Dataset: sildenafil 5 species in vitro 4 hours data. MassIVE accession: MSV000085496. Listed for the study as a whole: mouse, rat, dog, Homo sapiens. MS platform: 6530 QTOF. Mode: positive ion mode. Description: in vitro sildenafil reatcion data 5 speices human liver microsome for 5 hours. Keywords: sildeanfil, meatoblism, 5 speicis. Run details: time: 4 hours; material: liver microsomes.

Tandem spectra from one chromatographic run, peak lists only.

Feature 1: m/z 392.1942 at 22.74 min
{pic 100.0493 / 100; pic 110.0676 / 13; pic 111.0894 / 16; pic 115.0139 / 10; pic 146.9488 / 41; pic 146.9742 / 18; pic 147.1154 / 18; pic 152.0681 / 22; pic 157.8787 / 7; pic 161.9402 / 11; pic 174.1452 / 6; pic 198.9260 / 14; pic 198.9806 / 10; pic 207.0235 / 28; pic 234.1324 / 10; pic 254.8134 / 14; pic 256.0704 / 15; pic 256.1105 / 8; pic 272.8540 / 75; pic 272.9401 / 11; pic 274.8366 / 14; pic 296.9101 / 8}

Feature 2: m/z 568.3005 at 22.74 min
{pic 100.0451 / 100; pic 101.0682 / 61; pic 110.9171 / 29; pic 113.0659 / 10; pic 113.1391 / 6; pic 123.0455 / 5; pic 171.0695 / 35; pic 196.1357 / 18; pic 208.0696 / 25; pic 219.1208 / 15; pic 229.1351 / 14; pic 229.1884 / 6; pic 237.1053 / 8; pic 337.1858 / 19; pic 338.1925 / 8; pic 350.7597 / 27; pic 446.4325 / 12; pic 510.1117 / 19; pic 510.1953 / 7; pic 526.8144 / 6; pic 532.0567 / 6; pic 546.1320 / 7}

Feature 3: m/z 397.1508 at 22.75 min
{pic 101.0129 / 8; pic 101.9178 / 12; pic 111.0503 / 15; pic 113.0581 / 50; pic 115.0731 / 34; pic 115.1066 / 16; pic 120.9678 / 19; pic 125.0231 / 19; pic 133.0999 / 33; pic 136.9236 / 28; pic 165.2055 / 8; pic 174.8841 / 23; pic 261.0902 / 100; pic 270.1029 / 6; pic 311.1832 / 5; pic 391.3020 / 8}

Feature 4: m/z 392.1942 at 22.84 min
{pic 100.0397 / 100; pic 101.0495 / 91; pic 107.0570 / 41; pic 108.0455 / 29; pic 115.0131 / 11; pic 118.9603 / 6; pic 131.1179 / 31; pic 150.9539 / 22; pic 152.9481 / 5; pic 166.0897 / 5; pic 168.0792 / 24; pic 173.9715 / 6; pic 182.9243 / 25; pic 190.1261 / 9; pic 222.0226 / 55; pic 222.1217 / 10; pic 223.1983 / 6; pic 232.8814 / 20; pic 253.0967 / 18; pic 254.8390 / 9; pic 378.8223 / 5}

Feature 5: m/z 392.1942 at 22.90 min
{pic 100.0488 / 52; pic 115.0742 / 20; pic 116.9696 / 18; pic 128.0601 / 18; pic 168.0062 / 2; pic 173.9745 / 5; pic 184.0787 / 4; pic 186.9925 / 5; pic 201.0957 / 7; pic 228.8615 / 2; pic 232.0480 / 3; pic 242.8297 / 2; pic 245.1009 / 15; pic 276.8335 / 16; pic 279.7951 / 100; pic 280.0007 / 8; pic 286.9535 / 4; pic 303.0952 / 6; pic 333.0015 / 2; pic 347.0188 / 2}

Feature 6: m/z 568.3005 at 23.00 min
{pic 100.0484 / 100; pic 100.9607 / 4; pic 105.1093 / 5; pic 129.1097 / 14; pic 155.1096 / 19; pic 172.0674 / 22; pic 172.1282 / 5; pic 172.9388 / 5; pic 179.0636 / 5; pic 185.0819 / 45; pic 217.9794 / 10; pic 255.8756 / 10; pic 260.1963 / 5; pic 285.1184 / 19; pic 296.0575 / 4; pic 336.9812 / 4; pic 338.9299 / 4; pic 365.1150 / 4; pic 410.4993 / 7; pic 425.2491 / 6; pic 425.4794 / 6; pic 503.7764 / 4}

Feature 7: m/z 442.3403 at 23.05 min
{pic 123.0435 / 15; pic 132.8402 / 12; pic 140.0715 / 37; pic 171.0206 / 25; pic 183.1086 / 30; pic 183.1582 / 10; pic 184.9873 / 100; pic 188.0585 / 19; pic 189.1092 / 11; pic 195.9880 / 8; pic 210.7637 / 11; pic 229.8921 / 24; pic 271.1019 / 56; pic 276.1145 / 36; pic 280.3350 / 12; pic 331.0490 / 13; pic 364.8044 / 8; pic 366.2691 / 8; pic 374.6557 / 8; pic 374.7554 / 8; pic 394.2859 / 8}

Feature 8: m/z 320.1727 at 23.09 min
{pic 100.0468 / 100; pic 122.9813 / 22; pic 125.0797 / 13; pic 137.1183 / 5; pic 148.9816 / 39; pic 171.1008 / 11; pic 184.9055 / 29; pic 196.8747 / 26; pic 204.1737 / 9; pic 223.8961 / 6; pic 264.1050 / 17; pic 264.8876 / 7; pic 273.0648 / 7; pic 298.2927 / 6; pic 299.3119 / 7; pic 301.7448 / 5}

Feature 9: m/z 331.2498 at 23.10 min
{pic 102.9912 / 21; pic 105.0704 / 100; pic 107.0885 / 48; pic 109.1030 / 42; pic 117.0659 / 44; pic 121.1026 / 64; pic 130.0780 / 14; pic 131.0824 / 19; pic 131.1385 / 5; pic 137.0984 / 7; pic 137.1265 / 7; pic 138.9590 / 39; pic 139.0084 / 8; pic 147.0731 / 18; pic 147.1077 / 5; pic 200.1042 / 23; pic 260.1976 / 12; pic 260.2681 / 5; pic 262.8666 / 25; pic 278.0441 / 5; pic 317.6906 / 58; pic 317.8024 / 5}

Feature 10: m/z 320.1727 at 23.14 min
{pic 100.0476 / 100; pic 103.0518 / 17; pic 113.8667 / 14; pic 113.9936 / 5; pic 115.0565 / 35; pic 115.1082 / 5; pic 128.9381 / 8; pic 146.9322 / 10; pic 146.9612 / 5; pic 161.0654 / 23; pic 198.9386 / 10; pic 199.1302 / 49; pic 202.9156 / 20; pic 202.9898 / 6; pic 206.8659 / 7; pic 220.9059 / 10; pic 231.1280 / 5; pic 232.8712 / 5; pic 244.8785 / 24; pic 279.0767 / 5; pic 303.1970 / 6; pic 313.7433 / 5}

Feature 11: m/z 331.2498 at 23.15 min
{pic 105.0695 / 44; pic 106.0699 / 33; pic 107.0874 / 54; pic 108.0886 / 37; pic 109.1064 / 24; pic 119.0472 / 46; pic 119.0826 / 31; pic 123.0800 / 31; pic 123.1154 / 32; pic 124.0869 / 22; pic 131.0941 / 46; pic 133.0652 / 46; pic 134.8909 / 59; pic 137.0959 / 50; pic 140.9079 / 47; pic 142.0538 / 34; pic 145.1055 / 20; pic 151.0853 / 26; pic 152.8997 / 37; pic 152.9273 / 24; pic 202.9059 / 100; pic 254.8414 / 45}

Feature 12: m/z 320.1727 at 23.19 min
{pic 100.0490 / 100; pic 104.0258 / 50; pic 117.0372 / 12; pic 118.9218 / 6; pic 125.0574 / 36; pic 125.1514 / 4; pic 142.9374 / 4; pic 144.9147 / 10; pic 161.1367 / 12; pic 163.2107 / 4; pic 168.9286 / 13; pic 175.1365 / 6; pic 177.0904 / 9; pic 179.9264 / 4; pic 180.9755 / 12; pic 186.9177 / 20; pic 198.9251 / 12; pic 214.8536 / 10; pic 243.9812 / 4; pic 244.1347 / 6; pic 288.1172 / 28; pic 306.8082 / 12}

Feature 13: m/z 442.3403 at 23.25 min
{pic 123.0741 / 18; pic 123.1485 / 9; pic 149.1104 / 7; pic 180.1014 / 26; pic 180.1256 / 21; pic 213.0553 / 38; pic 213.1639 / 7; pic 252.8260 / 32; pic 254.1794 / 88; pic 268.1026 / 100; pic 268.2145 / 7; pic 268.3086 / 7; pic 279.0570 / 9; pic 292.8723 / 15; pic 307.1049 / 13; pic 307.1670 / 12; pic 325.9773 / 15; pic 339.2352 / 7; pic 371.3279 / 7; pic 389.2664 / 8; pic 394.0245 / 7; pic 437.2603 / 9}

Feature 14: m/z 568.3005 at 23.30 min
{pic 100.0503 / 100; pic 100.9619 / 5; pic 100.9837 / 6; pic 121.0791 / 9; pic 142.0499 / 11; pic 143.0760 / 51; pic 155.0733 / 9; pic 171.0637 / 11; pic 213.0896 / 15; pic 221.0910 / 11; pic 229.0375 / 25; pic 229.0910 / 5; pic 244.1514 / 5; pic 256.2417 / 38; pic 276.1350 / 30; pic 303.9948 / 6; pic 304.0846 / 5; pic 314.8618 / 15; pic 340.1841 / 7; pic 399.7151 / 9; pic 493.2808 / 13; pic 493.3301 / 7}

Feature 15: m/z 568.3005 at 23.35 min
{pic 100.0500 / 100; pic 100.0973 / 11; pic 101.8750 / 8; pic 115.9698 / 3; pic 126.1297 / 5; pic 129.1095 / 8; pic 133.0897 / 9; pic 143.0680 / 13; pic 250.0312 / 7; pic 255.1485 / 5; pic 347.1102 / 26; pic 357.1348 / 17; pic 382.7285 / 4; pic 382.7621 / 4; pic 387.9597 / 3; pic 388.8542 / 4; pic 388.9414 / 3; pic 453.1432 / 5; pic 457.8235 / 3; pic 467.1549 / 10; pic 477.8061 / 4; pic 530.2369 / 3}

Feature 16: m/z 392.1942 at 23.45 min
{pic 100.0492 / 100; pic 105.0705 / 14; pic 116.0262 / 4; pic 139.0163 / 13; pic 139.1097 / 4; pic 165.8760 / 37; pic 191.8216 / 34; pic 202.9710 / 20; pic 216.8404 / 18; pic 232.0901 / 6; pic 241.0442 / 11; pic 248.7165 / 4; pic 258.8737 / 23; pic 270.8196 / 4; pic 283.0861 / 4; pic 335.9644 / 5; pic 362.1429 / 21; pic 365.0996 / 4; pic 368.1687 / 4; pic 381.8150 / 6}

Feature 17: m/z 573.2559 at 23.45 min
{pic 102.0553 / 14; pic 112.0652 / 14; pic 196.0767 / 7; pic 211.1353 / 7; pic 225.0595 / 9; pic 225.0955 / 4; pic 238.9589 / 16; pic 261.0900 / 49; pic 307.7821 / 23; pic 309.1322 / 24; pic 343.1378 / 21; pic 344.1471 / 32; pic 344.2921 / 5; pic 433.8093 / 18; pic 449.9932 / 4; pic 479.1736 / 14; pic 484.9464 / 15; pic 501.2232 / 20; pic 502.2441 / 23; pic 502.3186 / 6; pic 520.9977 / 4; pic 573.2569 / 100}

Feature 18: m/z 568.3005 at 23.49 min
{pic 100.0487 / 100; pic 119.0857 / 51; pic 124.0298 / 5; pic 143.0665 / 40; pic 161.0112 / 6; pic 177.0602 / 21; pic 189.1801 / 4; pic 193.0897 / 19; pic 197.9000 / 5; pic 216.0861 / 23; pic 216.1303 / 7; pic 221.1143 / 5; pic 228.1433 / 4; pic 293.3305 / 9; pic 295.1657 / 13; pic 307.1157 / 6; pic 318.9768 / 5; pic 395.2502 / 10; pic 404.8369 / 11; pic 406.4375 / 8; pic 426.3892 / 7; pic 516.5117 / 4}

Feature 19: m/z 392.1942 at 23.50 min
{pic 100.0491 / 100; pic 111.0783 / 4; pic 130.0661 / 8; pic 130.0949 / 4; pic 147.0747 / 11; pic 150.0433 / 10; pic 150.0719 / 9; pic 157.1039 / 18; pic 166.0971 / 4; pic 166.9784 / 20; pic 169.1023 / 18; pic 184.0973 / 5; pic 229.8398 / 12; pic 264.7665 / 4; pic 269.7342 / 4; pic 272.1180 / 30; pic 274.8312 / 22; pic 275.7071 / 8; pic 302.1408 / 4; pic 365.3950 / 4; pic 370.4570 / 5; pic 384.2454 / 4}

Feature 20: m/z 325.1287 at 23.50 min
{pic 103.0140 / 29; pic 106.9686 / 22; pic 120.8822 / 53; pic 120.9549 / 5; pic 121.9506 / 6; pic 134.8909 / 26; pic 142.8741 / 9; pic 152.9714 / 39; pic 172.8612 / 9; pic 187.8914 / 26; pic 200.9237 / 100; pic 201.0221 / 5; pic 201.0938 / 7; pic 203.1121 / 5; pic 204.8786 / 12; pic 207.0206 / 10; pic 207.0675 / 6; pic 209.1385 / 11; pic 220.8814 / 21; pic 220.9209 / 15; pic 244.7508 / 8; pic 256.9911 / 24}

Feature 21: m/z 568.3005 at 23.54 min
{pic 100.0488 / 100; pic 101.0471 / 13; pic 102.0462 / 10; pic 102.0767 / 6; pic 136.0641 / 18; pic 139.0781 / 6; pic 143.0683 / 6; pic 150.9721 / 14; pic 161.0836 / 12; pic 163.0728 / 11; pic 164.9346 / 10; pic 289.9307 / 18; pic 299.9446 / 8; pic 322.9997 / 8; pic 352.0381 / 6; pic 369.2186 / 8; pic 383.1294 / 22; pic 386.0101 / 8; pic 409.0392 / 11; pic 409.7858 / 16; pic 412.9210 / 13; pic 526.2627 / 5}

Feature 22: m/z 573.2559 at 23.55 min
{pic 129.1035 / 3; pic 131.0316 / 22; pic 169.0838 / 5; pic 169.1068 / 3; pic 175.0773 / 13; pic 181.0569 / 8; pic 229.0736 / 4; pic 238.8735 / 4; pic 271.1232 / 11; pic 271.1644 / 4; pic 273.1175 / 6; pic 285.8328 / 5; pic 290.1167 / 5; pic 295.1435 / 7; pic 343.1334 / 20; pic 343.2470 / 3; pic 343.8694 / 3; pic 485.1782 / 6; pic 501.2144 / 19; pic 547.2154 / 2; pic 556.2653 / 3; pic 573.2575 / 100}

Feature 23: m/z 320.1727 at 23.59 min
{pic 100.0467 / 100; pic 100.1163 / 4; pic 109.9595 / 20; pic 112.1064 / 5; pic 112.1293 / 3; pic 112.9687 / 3; pic 113.9717 / 5; pic 135.8943 / 2; pic 141.8971 / 9; pic 179.1205 / 3; pic 202.9041 / 35; pic 202.9900 / 4; pic 204.1130 / 6; pic 220.1262 / 16; pic 227.7543 / 2; pic 235.9344 / 2; pic 254.8488 / 3; pic 274.8177 / 2; pic 277.8643 / 2; pic 286.9907 / 2; pic 303.9831 / 2}

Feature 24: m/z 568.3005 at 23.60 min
{pic 100.0501 / 100; pic 100.1025 / 5; pic 101.0489 / 23; pic 138.8194 / 3; pic 171.0594 / 9; pic 171.1518 / 3; pic 185.0750 / 15; pic 199.1462 / 3; pic 207.9111 / 3; pic 226.8949 / 9; pic 243.9368 / 3; pic 273.9866 / 6; pic 298.8367 / 3; pic 300.0668 / 6; pic 389.3902 / 11; pic 438.0519 / 3; pic 451.2003 / 7; pic 464.8688 / 3; pic 471.9752 / 7; pic 472.3286 / 3; pic 492.2151 / 5; pic 546.2122 / 3}

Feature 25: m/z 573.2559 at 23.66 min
{pic 120.1496 / 5; pic 140.0639 / 10; pic 149.0631 / 3; pic 205.0961 / 7; pic 253.1014 / 8; pic 269.0480 / 5; pic 271.1188 / 10; pic 295.1091 / 5; pic 343.1343 / 36; pic 343.9141 / 4; pic 344.1403 / 6; pic 351.1755 / 12; pic 395.1245 / 7; pic 463.1055 / 4; pic 498.1601 / 4; pic 501.2404 / 20; pic 502.2422 / 11; pic 502.3255 / 5; pic 502.4078 / 4; pic 525.3986 / 3; pic 571.2388 / 3; pic 573.2536 / 100}

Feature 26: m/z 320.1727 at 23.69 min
{pic 100.0448 / 64; pic 100.0888 / 8; pic 103.0197 / 11; pic 125.0563 / 100; pic 125.9980 / 6; pic 153.0099 / 7; pic 155.0220 / 25; pic 169.0216 / 47; pic 169.1345 / 5; pic 171.0621 / 6; pic 182.9181 / 6; pic 185.9227 / 6; pic 202.9094 / 35; pic 203.9091 / 28; pic 216.0384 / 6; pic 221.1525 / 6; pic 231.8631 / 42; pic 242.8326 / 12; pic 242.9186 / 7; pic 251.0240 / 7; pic 291.7688 / 5; pic 311.8810 / 16}

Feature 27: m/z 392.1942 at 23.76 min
{pic 100.0458 / 100; pic 100.9435 / 5; pic 100.9678 / 22; pic 113.0191 / 40; pic 116.0630 / 21; pic 129.0566 / 9; pic 129.0999 / 5; pic 133.0399 / 5; pic 149.9680 / 3; pic 150.1234 / 7; pic 175.0830 / 21; pic 179.0807 / 42; pic 191.1060 / 7; pic 228.0136 / 5; pic 239.8039 / 18; pic 256.8305 / 19; pic 258.9302 / 23; pic 260.9089 / 9; pic 274.8389 / 13; pic 274.8829 / 7; pic 288.8975 / 5; pic 361.4445 / 4}

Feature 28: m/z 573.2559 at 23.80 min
{pic 137.0509 / 5; pic 153.0954 / 2; pic 165.0920 / 2; pic 198.0615 / 3; pic 217.0108 / 2; pic 233.0833 / 2; pic 253.1069 / 3; pic 254.1038 / 2; pic 271.1198 / 5; pic 312.3689 / 2; pic 325.1343 / 7; pic 343.1360 / 12; pic 344.1436 / 6; pic 362.1804 / 2; pic 363.1216 / 3; pic 363.1608 / 2; pic 405.7922 / 3; pic 429.2027 / 4; pic 485.2163 / 3; pic 501.2382 / 5; pic 571.0176 / 2; pic 573.2529 / 100}

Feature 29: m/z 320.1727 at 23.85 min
{pic 100.0462 / 100; pic 101.0326 / 3; pic 103.0137 / 7; pic 107.0136 / 4; pic 109.1251 / 6; pic 125.1212 / 12; pic 160.8058 / 3; pic 180.9714 / 5; pic 193.0630 / 7; pic 201.0866 / 11; pic 202.8599 / 7; pic 202.9193 / 37; pic 214.8708 / 5; pic 255.0672 / 4; pic 259.8711 / 3; pic 276.8998 / 4; pic 277.0422 / 4; pic 285.2592 / 4; pic 286.9243 / 3; pic 290.2307 / 3}

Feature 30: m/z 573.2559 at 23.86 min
{pic 102.0479 / 7; pic 102.0767 / 2; pic 254.1094 / 4; pic 271.1159 / 2; pic 289.1703 / 1; pic 320.8692 / 2; pic 325.1252 / 1; pic 343.1361 / 25; pic 344.1429 / 3; pic 385.1696 / 5; pic 385.2572 / 2; pic 413.1793 / 4; pic 414.1883 / 2; pic 457.2134 / 2; pic 475.2048 / 2; pic 481.1180 / 3; pic 485.2064 / 1; pic 485.2523 / 1; pic 501.2280 / 15; pic 502.2344 / 7; pic 503.2477 / 1; pic 573.2578 / 100}

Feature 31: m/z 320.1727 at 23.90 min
{pic 100.0490 / 100; pic 116.9705 / 4; pic 124.1414 / 4; pic 125.0612 / 30; pic 135.1167 / 5; pic 140.9500 / 8; pic 140.9964 / 3; pic 141.1277 / 6; pic 153.0672 / 3; pic 171.0814 / 6; pic 173.8623 / 13; pic 180.0020 / 3; pic 180.1630 / 4; pic 180.9165 / 27; pic 181.0723 / 3; pic 189.0150 / 3; pic 201.0431 / 11; pic 202.9121 / 21; pic 213.8404 / 8; pic 220.9216 / 8; pic 247.2021 / 4; pic 278.0346 / 3}

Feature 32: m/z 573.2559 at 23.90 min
{pic 175.1456 / 3; pic 228.9593 / 2; pic 253.1144 / 2; pic 253.1845 / 2; pic 271.1094 / 3; pic 325.1297 / 4; pic 343.1396 / 33; pic 344.1396 / 10; pic 346.1413 / 2; pic 413.1751 / 3; pic 414.1849 / 3; pic 429.2091 / 3; pic 457.1957 / 3; pic 482.2626 / 1; pic 485.1942 / 4; pic 501.2331 / 10; pic 501.3112 / 1; pic 501.7500 / 2; pic 502.2425 / 8; pic 503.2548 / 2; pic 570.9147 / 1; pic 573.2544 / 100}

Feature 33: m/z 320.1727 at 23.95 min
{pic 100.0457 / 37; pic 101.0382 / 7; pic 102.9994 / 16; pic 103.0406 / 6; pic 112.8958 / 52; pic 125.0545 / 100; pic 130.0700 / 42; pic 146.9049 / 14; pic 159.1120 / 21; pic 184.8993 / 11; pic 188.0166 / 5; pic 188.9275 / 6; pic 191.8528 / 6; pic 202.9096 / 48; pic 213.8392 / 5; pic 214.8598 / 15; pic 224.8823 / 20; pic 225.8774 / 20; pic 229.0759 / 6; pic 253.7954 / 7}

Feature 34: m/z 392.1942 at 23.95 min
{pic 100.0489 / 100; pic 100.0936 / 12; pic 119.0613 / 30; pic 131.0824 / 27; pic 134.9088 / 11; pic 152.9038 / 34; pic 156.8983 / 18; pic 164.0026 / 7; pic 168.9862 / 12; pic 175.8341 / 7; pic 192.1443 / 9; pic 195.0633 / 54; pic 195.1018 / 11; pic 204.9322 / 36; pic 206.0400 / 77; pic 206.1096 / 7; pic 232.8762 / 27; pic 232.9060 / 18; pic 255.7736 / 7; pic 264.2637 / 6; pic 272.8463 / 17; pic 341.8388 / 43}

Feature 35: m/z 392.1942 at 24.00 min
{pic 100.0479 / 100; pic 101.9039 / 17; pic 105.9090 / 4; pic 119.8326 / 6; pic 162.9100 / 6; pic 185.8327 / 5; pic 193.8865 / 14; pic 198.8893 / 8; pic 200.9639 / 5; pic 214.8643 / 47; pic 261.1503 / 26; pic 266.1494 / 4; pic 273.8175 / 18; pic 312.0818 / 17; pic 325.8393 / 10; pic 343.1459 / 15}

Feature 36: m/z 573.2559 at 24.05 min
{pic 101.0470 / 4; pic 255.1181 / 2; pic 271.1106 / 1; pic 273.1263 / 1; pic 286.8410 / 2; pic 325.1292 / 2; pic 343.1393 / 36; pic 344.1396 / 9; pic 345.1429 / 2; pic 349.1446 / 1; pic 423.4029 / 1; pic 429.2130 / 1; pic 432.7930 / 1; pic 485.1974 / 5; pic 501.2339 / 10; pic 502.2326 / 4; pic 502.5918 / 1; pic 503.2380 / 2; pic 571.6758 / 1; pic 573.2526 / 100}

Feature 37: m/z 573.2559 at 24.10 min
{pic 129.1031 / 1; pic 197.0715 / 1; pic 211.1055 / 2; pic 221.1132 / 1; pic 253.1112 / 1; pic 271.1256 / 2; pic 326.1272 / 1; pic 343.1363 / 28; pic 344.1424 / 4; pic 345.1452 / 3; pic 346.0581 / 1; pic 413.1898 / 3; pic 429.1393 / 1; pic 470.5398 / 1; pic 475.2229 / 1; pic 486.3102 / 1; pic 501.2367 / 18; pic 501.3160 / 1; pic 502.2238 / 4; pic 503.2216 / 1; pic 529.2411 / 1; pic 573.2557 / 100}

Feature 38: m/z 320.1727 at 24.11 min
{pic 100.0487 / 87; pic 100.0959 / 7; pic 100.9508 / 13; pic 101.0483 / 26; pic 107.0828 / 16; pic 110.9701 / 39; pic 117.0089 / 9; pic 120.9748 / 16; pic 152.8998 / 100; pic 152.9500 / 7; pic 174.8512 / 7; pic 177.9276 / 10; pic 183.1279 / 7; pic 184.0775 / 31; pic 184.1301 / 6; pic 184.8935 / 44; pic 189.9393 / 18; pic 202.9154 / 35; pic 218.8700 / 15; pic 220.9239 / 29; pic 221.1653 / 7; pic 301.7085 / 7}

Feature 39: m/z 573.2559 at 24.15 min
{pic 112.0791 / 2; pic 120.0714 / 2; pic 140.0679 / 2; pic 165.0601 / 2; pic 231.0694 / 3; pic 253.1001 / 1; pic 271.1205 / 5; pic 289.1399 / 2; pic 325.1297 / 3; pic 327.1241 / 2; pic 343.1387 / 31; pic 344.1384 / 9; pic 389.8123 / 1; pic 413.1895 / 2; pic 434.8103 / 2; pic 457.2060 / 3; pic 485.1786 / 2; pic 501.2287 / 11; pic 502.2437 / 7; pic 503.2280 / 2; pic 529.2445 / 2; pic 573.2553 / 100}

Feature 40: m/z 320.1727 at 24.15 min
{pic 100.0475 / 100; pic 138.9881 / 4; pic 141.0633 / 19; pic 166.9480 / 5; pic 184.9361 / 12; pic 190.9182 / 11; pic 202.8977 / 25; pic 202.9359 / 12; pic 220.9049 / 11; pic 222.0825 / 10; pic 226.0305 / 16; pic 293.7032 / 5; pic 298.0341 / 5}

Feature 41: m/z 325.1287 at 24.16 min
{pic 108.9637 / 38; pic 111.0688 / 35; pic 123.0783 / 100; pic 125.0989 / 31; pic 136.8776 / 26; pic 138.9510 / 11; pic 205.0598 / 5; pic 209.1031 / 5; pic 216.1112 / 9}

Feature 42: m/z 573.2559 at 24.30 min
{pic 100.0504 / 1; pic 103.0386 / 1; pic 253.0953 / 2; pic 261.0676 / 1; pic 271.1214 / 5; pic 289.1477 / 1; pic 325.1262 / 2; pic 341.1659 / 1; pic 343.1367 / 26; pic 343.2571 / 1; pic 344.1486 / 3; pic 344.3192 / 1; pic 344.7629 / 1; pic 345.1773 / 1; pic 346.1344 / 1; pic 353.1929 / 1; pic 457.2212 / 3; pic 485.1991 / 3; pic 499.2197 / 2; pic 501.2350 / 18; pic 502.2424 / 2; pic 573.2560 / 100}

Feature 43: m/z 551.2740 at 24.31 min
{pic 100.0471 / 100; pic 100.0832 / 23; pic 100.8716 / 16; pic 122.9744 / 51; pic 136.0636 / 30; pic 161.0749 / 31; pic 161.1163 / 10; pic 173.0895 / 7; pic 176.1054 / 22; pic 197.8625 / 13; pic 308.9167 / 29; pic 320.8596 / 6; pic 333.9000 / 15; pic 355.1068 / 27; pic 355.1599 / 6; pic 371.1323 / 23; pic 371.2069 / 7; pic 391.8803 / 9; pic 509.1076 / 16; pic 519.6649 / 7; pic 533.2411 / 17; pic 533.2855 / 8}

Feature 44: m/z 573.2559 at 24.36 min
{pic 126.0743 / 1; pic 179.0732 / 2; pic 183.0622 / 1; pic 193.0496 / 3; pic 197.0820 / 1; pic 228.0957 / 1; pic 228.9002 / 2; pic 271.1193 / 5; pic 280.1306 / 2; pic 325.1268 / 4; pic 343.1384 / 30; pic 344.1414 / 6; pic 344.2297 / 1; pic 345.1406 / 2; pic 413.1606 / 1; pic 431.1786 / 1; pic 457.1967 / 1; pic 459.1656 / 2; pic 485.2197 / 1; pic 501.2306 / 18; pic 502.2292 / 2; pic 573.2556 / 100}

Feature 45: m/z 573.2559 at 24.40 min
{pic 108.0150 / 1; pic 169.0994 / 2; pic 197.0815 / 1; pic 217.1286 / 1; pic 253.0919 / 1; pic 254.1754 / 1; pic 254.2046 / 1; pic 271.1177 / 5; pic 272.1117 / 1; pic 280.1413 / 3; pic 282.1182 / 2; pic 325.1227 / 2; pic 341.3587 / 1; pic 343.1389 / 33; pic 344.1440 / 7; pic 370.8125 / 1; pic 475.2063 / 1; pic 485.1984 / 1; pic 498.5869 / 1; pic 501.2365 / 13; pic 502.2318 / 7; pic 573.2532 / 100}

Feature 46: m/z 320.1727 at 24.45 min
{pic 100.0448 / 35; pic 100.1212 / 7; pic 100.9233 / 9; pic 101.0630 / 77; pic 107.0568 / 17; pic 107.8680 / 6; pic 115.0427 / 14; pic 118.8551 / 11; pic 118.9272 / 9; pic 125.0626 / 100; pic 128.9434 / 22; pic 158.9455 / 8; pic 165.8903 / 9; pic 166.0694 / 37; pic 168.0354 / 6; pic 174.0010 / 12; pic 189.0792 / 9; pic 202.9034 / 29; pic 228.8312 / 6; pic 229.9286 / 6; pic 240.8531 / 10; pic 278.9229 / 8}

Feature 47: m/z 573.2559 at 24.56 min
{pic 153.0576 / 2; pic 225.1684 / 2; pic 227.0759 / 1; pic 253.1069 / 2; pic 271.1115 / 7; pic 273.1134 / 1; pic 289.1233 / 1; pic 290.1241 / 2; pic 325.1347 / 4; pic 343.1386 / 28; pic 344.1390 / 5; pic 344.2191 / 1; pic 345.1545 / 1; pic 400.2382 / 1; pic 419.1207 / 2; pic 429.2179 / 2; pic 446.2092 / 2; pic 485.2084 / 1; pic 501.2378 / 11; pic 502.2549 / 2; pic 518.2068 / 1; pic 573.2541 / 100}

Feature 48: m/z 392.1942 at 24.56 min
{pic 100.0455 / 100; pic 107.0883 / 56; pic 123.0420 / 6; pic 136.0612 / 21; pic 137.0674 / 10; pic 142.9371 / 5; pic 145.0595 / 15; pic 151.1062 / 51; pic 151.1439 / 18; pic 152.9907 / 5; pic 169.1729 / 6; pic 176.1417 / 7; pic 202.9039 / 39; pic 204.8868 / 25; pic 211.0693 / 31; pic 216.8716 / 7; pic 220.9188 / 25; pic 232.9115 / 18; pic 255.0766 / 7; pic 275.0570 / 20; pic 337.9284 / 5; pic 337.9527 / 5}

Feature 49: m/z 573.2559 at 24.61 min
{pic 253.1003 / 1; pic 271.1231 / 3; pic 272.1105 / 1; pic 289.1187 / 2; pic 296.0836 / 1; pic 318.7910 / 2; pic 325.1418 / 1; pic 343.1343 / 31; pic 344.1395 / 4; pic 385.1324 / 1; pic 406.9584 / 1; pic 413.1723 / 2; pic 422.7420 / 2; pic 457.2086 / 1; pic 485.2063 / 2; pic 495.2896 / 2; pic 501.2324 / 19; pic 501.3386 / 2; pic 502.2346 / 6; pic 503.2435 / 2; pic 517.2182 / 2; pic 573.2509 / 100}

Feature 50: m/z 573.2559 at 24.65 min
{pic 114.0843 / 2; pic 123.0317 / 1; pic 139.0382 / 1; pic 154.0475 / 1; pic 182.0541 / 1; pic 253.1075 / 3; pic 253.1354 / 2; pic 271.1146 / 2; pic 342.1469 / 2; pic 343.1370 / 35; pic 344.1460 / 7; pic 380.8130 / 1; pic 414.9561 / 1; pic 429.2115 / 1; pic 476.2152 / 1; pic 485.1992 / 1; pic 487.2097 / 1; pic 501.2334 / 15; pic 501.8132 / 1; pic 501.9099 / 1; pic 502.2320 / 3; pic 573.2548 / 100}

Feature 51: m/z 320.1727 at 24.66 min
{pic 100.0444 / 85; pic 100.0830 / 13; pic 100.9911 / 48; pic 105.9562 / 13; pic 113.9626 / 39; pic 125.0633 / 55; pic 125.0997 / 9; pic 130.0663 / 60; pic 138.0886 / 9; pic 140.9509 / 18; pic 144.9216 / 11; pic 145.0997 / 24; pic 154.8898 / 15; pic 169.0014 / 20; pic 176.0781 / 100; pic 176.8862 / 29; pic 182.9262 / 23; pic 202.9090 / 16; pic 231.1142 / 25; pic 232.2486 / 10; pic 244.8850 / 56; pic 309.9574 / 12}

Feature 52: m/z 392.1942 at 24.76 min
{pic 100.0087 / 8; pic 100.0500 / 100; pic 101.0518 / 38; pic 108.0460 / 11; pic 108.9827 / 7; pic 134.1252 / 6; pic 148.8974 / 5; pic 157.9368 / 7; pic 159.8333 / 5; pic 173.8622 / 25; pic 189.1657 / 5; pic 191.1141 / 6; pic 245.2439 / 5; pic 258.2725 / 29; pic 260.0280 / 6; pic 260.9243 / 5; pic 284.8551 / 36; pic 323.9859 / 6; pic 332.2206 / 6; pic 341.8000 / 14; pic 358.0136 / 5; pic 375.1766 / 5}

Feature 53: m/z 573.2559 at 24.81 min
{pic 100.0513 / 4; pic 130.1577 / 2; pic 253.1087 / 2; pic 254.1145 / 1; pic 271.1171 / 5; pic 272.1237 / 1; pic 325.1306 / 3; pic 326.1254 / 1; pic 343.1353 / 33; pic 344.1403 / 4; pic 344.9335 / 1; pic 345.1506 / 1; pic 372.7596 / 2; pic 413.1739 / 1; pic 429.2085 / 2; pic 430.2019 / 1; pic 438.2514 / 1; pic 485.2010 / 2; pic 501.2318 / 9; pic 502.2345 / 4; pic 567.1339 / 1; pic 573.2562 / 100}

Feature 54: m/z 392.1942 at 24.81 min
{pic 100.0491 / 100; pic 100.1398 / 4; pic 101.9746 / 4; pic 103.0536 / 10; pic 105.0742 / 7; pic 165.0974 / 15; pic 175.1440 / 8; pic 185.0378 / 4; pic 185.1247 / 32; pic 217.1691 / 30; pic 221.8323 / 4; pic 229.0074 / 4; pic 230.9621 / 4; pic 231.1414 / 12; pic 253.9529 / 4; pic 280.7233 / 4; pic 302.1014 / 4; pic 326.9495 / 6; pic 390.1365 / 4}

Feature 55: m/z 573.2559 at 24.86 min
{pic 136.0801 / 2; pic 212.0823 / 2; pic 220.9106 / 1; pic 243.1093 / 2; pic 253.1084 / 2; pic 253.1536 / 1; pic 271.1178 / 9; pic 299.1440 / 1; pic 303.8828 / 1; pic 325.1166 / 2; pic 343.1383 / 28; pic 344.1453 / 5; pic 344.6939 / 1; pic 345.1264 / 3; pic 429.2047 / 1; pic 457.2133 / 1; pic 458.7237 / 1; pic 486.2117 / 1; pic 501.2299 / 19; pic 502.2325 / 5; pic 504.2412 / 1; pic 573.2560 / 100}

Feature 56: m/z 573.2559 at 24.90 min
{pic 100.0425 / 1; pic 124.0478 / 2; pic 125.0502 / 1; pic 254.1059 / 1; pic 271.1154 / 3; pic 278.1046 / 1; pic 343.1420 / 26; pic 343.8264 / 1; pic 344.1351 / 7; pic 413.1836 / 1; pic 457.2097 / 2; pic 458.2090 / 1; pic 485.1938 / 3; pic 501.2310 / 13; pic 501.4191 / 2; pic 501.9314 / 1; pic 502.2202 / 3; pic 503.2241 / 1; pic 504.4308 / 1; pic 504.5409 / 1; pic 556.1620 / 1; pic 573.2582 / 100}

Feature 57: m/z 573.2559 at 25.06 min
{pic 106.0777 / 1; pic 158.0815 / 2; pic 271.1125 / 3; pic 272.1220 / 1; pic 273.1197 / 1; pic 325.1200 / 2; pic 334.8621 / 2; pic 343.1366 / 33; pic 343.9844 / 1; pic 344.1391 / 10; pic 345.1365 / 1; pic 369.1470 / 1; pic 387.1607 / 1; pic 414.1931 / 1; pic 457.2121 / 1; pic 485.1934 / 1; pic 486.2085 / 1; pic 487.1990 / 1; pic 501.2345 / 14; pic 502.2426 / 5; pic 502.4915 / 1; pic 573.2537 / 100}

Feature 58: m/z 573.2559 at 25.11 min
{pic 100.0473 / 1; pic 103.0401 / 2; pic 141.0133 / 3; pic 151.0762 / 1; pic 239.0616 / 3; pic 241.0981 / 1; pic 271.1137 / 3; pic 272.1031 / 1; pic 289.1194 / 1; pic 289.1558 / 1; pic 325.3125 / 1; pic 343.1360 / 41; pic 343.7001 / 1; pic 344.1319 / 3; pic 429.1724 / 2; pic 452.8134 / 1; pic 457.1921 / 2; pic 458.2174 / 1; pic 485.1996 / 5; pic 501.2300 / 14; pic 502.2298 / 3; pic 573.2551 / 100}

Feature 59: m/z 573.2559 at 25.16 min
{pic 197.0800 / 2; pic 215.1166 / 1; pic 253.1008 / 2; pic 269.0439 / 1; pic 271.1150 / 4; pic 272.1154 / 1; pic 290.1346 / 2; pic 318.8509 / 2; pic 325.1285 / 5; pic 326.1279 / 1; pic 343.1337 / 37; pic 343.2287 / 1; pic 344.1448 / 4; pic 345.1535 / 1; pic 397.1388 / 1; pic 411.2123 / 1; pic 456.9584 / 1; pic 485.2018 / 3; pic 486.2019 / 2; pic 501.2307 / 12; pic 502.2420 / 3; pic 573.2543 / 100}

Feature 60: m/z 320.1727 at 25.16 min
{pic 100.0489 / 65; pic 100.0783 / 7; pic 101.0125 / 7; pic 101.0503 / 35; pic 104.9218 / 6; pic 112.0526 / 22; pic 114.9470 / 29; pic 119.0842 / 100; pic 131.0453 / 12; pic 144.9193 / 62; pic 144.9706 / 8; pic 158.1093 / 8; pic 160.9594 / 19; pic 169.8527 / 6; pic 172.9295 / 14; pic 180.0950 / 76; pic 200.9269 / 31; pic 209.9393 / 16; pic 220.9173 / 23; pic 220.9768 / 6; pic 270.1684 / 6; pic 287.3415 / 6}
